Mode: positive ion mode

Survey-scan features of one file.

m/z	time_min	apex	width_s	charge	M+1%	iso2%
685.101	14.60	9.1e0	4	-	-	-
143.967	14.60	6.9e1	5	-	-	-
482.467	14.60	4.3e1	8	-	-	-
313.911	14.60	2.0e1	5	-	-	-
530.472	14.60	1.9e1	7	-	-	-
672.604	14.60	1.8e1	4	-	-	-
565.555	14.60	1.8e1	6	-	-	-
536.190	14.60	1.3e1	3	-	-	-
156.998	14.61	1.2e1	4	-	-	-
480.457	14.62	5.5e1	5	-	-	-
582.590	14.62	3.2e1	4	-	-	-
609.620	14.63	1.6e1	6	-	-	-
442.425	14.63	9.8e0	5	-	-	-
534.501	14.64	5.0e1	5	-	-	-
483.455	14.65	2.0e1	3	-	-	-
101.510	14.65	1.6e1	5	-	-	-
186.982	14.65	5.4e1	4	-	-	-
522.512	14.65	5.3e1	5	-	-	-
492.457	14.65	4.3e1	5	-	-	-
552.553	14.65	3.7e1	8	-	-	-
509.468	14.65	1.5e1	4	-	-	-
715.188	14.65	1.2e1	4	-	-	-
465.258	14.66	4.6e1	6	-	-	-
548.508	14.66	3.9e1	4	-	-	-
554.567	14.66	2.8e1	8	-	-	-
650.654	14.66	2.3e1	6	-	-	-
523.502	14.66	2.0e1	7	-	-	-
682.659	14.66	1.5e1	6	-	-	-
637.316	14.67	9.4e1	4	-	-	-
143.963	14.67	7.6e1	5	-	-	-
241.890	14.67	2.7e1	7	-	-	-
640.662	14.67	1.0e1	3	-	-	-
114.078	14.68	1.3e1	4	-	-	-
499.526	14.68	1.3e1	4	-	-	-
579.579	14.69	1.8e1	3	-	-	-
493.449	14.69	1.7e1	6	-	-	-
591.574	14.70	1.9e1	3	-	-	-
458.466	14.70	7.1e0	4	-	-	-
466.426	14.70	3.3e1	4	-	-	-
507.463	14.70	2.9e1	5	-	-	-
690.698	14.70	1.5e1	5	-	-	-
512.506	14.71	3.5e1	4	-	-	-
115.969	14.72	2.8e1	6	-	-	-
223.992	14.73	9.1e1	9	-	-	-
566.561	14.73	4.2e1	4	-	-	-
634.639	14.74	4.1e1	6	-	-	-
183.970	14.74	1.6e1	5	-	-	-
100.008	14.75	1.4e1	6	-	-	-
284.921	14.76	3.7e1	3	-	-	-
110.016	14.76	2.7e1	6	-	-	-
544.490	14.76	2.3e1	5	-	-	-
508.486	14.76	5.5e1	9	-	-	-
604.569	14.76	4.0e1	4	-	-	-
526.549	14.76	3.6e1	8	-	-	-
241.888	14.76	3.2e1	5	-	-	-
178.996	14.76	2.3e1	5	-	-	-
705.719	14.76	8.1e0	5	-	-	-
496.486	14.77	5.0e1	9	-	-	-
622.613	14.77	4.1e1	4	-	-	-
628.566	14.77	2.5e1	3	-	-	-
600.568	14.77	2.4e1	4	-	-	-
544.475	14.77	1.8e1	4	-	-	-
540.541	14.78	4.2e1	5	-	-	-
142.991	14.78	3.2e1	7	-	-	-
141.979	14.79	6.3e1	3	-	-	-
620.620	14.79	4.2e1	5	-	-	-
666.657	14.79	1.5e1	4	-	-	-
183.976	14.80	1.6e1	4	-	-	-
128.959	14.80	8.1e0	3	-	-	-
522.501	14.81	6.5e1	8	-	-	-
468.455	14.81	4.7e1	7	-	-	-
574.534	14.81	4.3e1	6	-	-	-
484.488	14.81	3.5e1	5	-	-	-
103.952	14.81	8.1e0	4	-	-	-
481.467	14.81	2.2e1	6	-	-	-
615.562	14.81	1.9e1	3	-	-	-
176.963	14.81	7.1e0	3	-	-	-
112.518	14.83	4.6e1	26	-	-	-
610.595	14.83	3.4e1	8	-	-	-
582.592	14.84	3.9e1	5	-	-	-
603.588	14.84	2.1e1	5	-	-	-
537.498	14.84	1.7e1	3	-	-	-
243.885	14.85	6.8e1	9	-	-	-
478.445	14.85	2.8e1	9	-	-	-
605.582	14.85	2.1e1	5	-	-	-
559.501	14.85	9.1e0	4	-	-	-
510.508	14.86	6.9e1	11	-	-	-
650.643	14.86	3.7e1	6	-	-	-
666.694	14.86	2.6e1	5	-	-	-
609.600	14.86	2.3e1	6	-	-	-
482.466	14.87	5.9e1	4	-	-	-
497.491	14.87	3.5e1	7	-	-	-
642.584	14.87	2.7e1	7	-	-	-
597.588	14.87	1.8e1	5	-	-	-
149.030	14.87	6.1e0	2	-	-	-
243.890	14.87	6.9e1	4	-	-	-
662.677	14.87	3.9e1	6	-	-	-
598.553	14.87	2.4e1	4	-	-	-
513.521	14.87	1.5e1	5	-	-	-
476.421	14.87	1.5e1	6	-	-	-
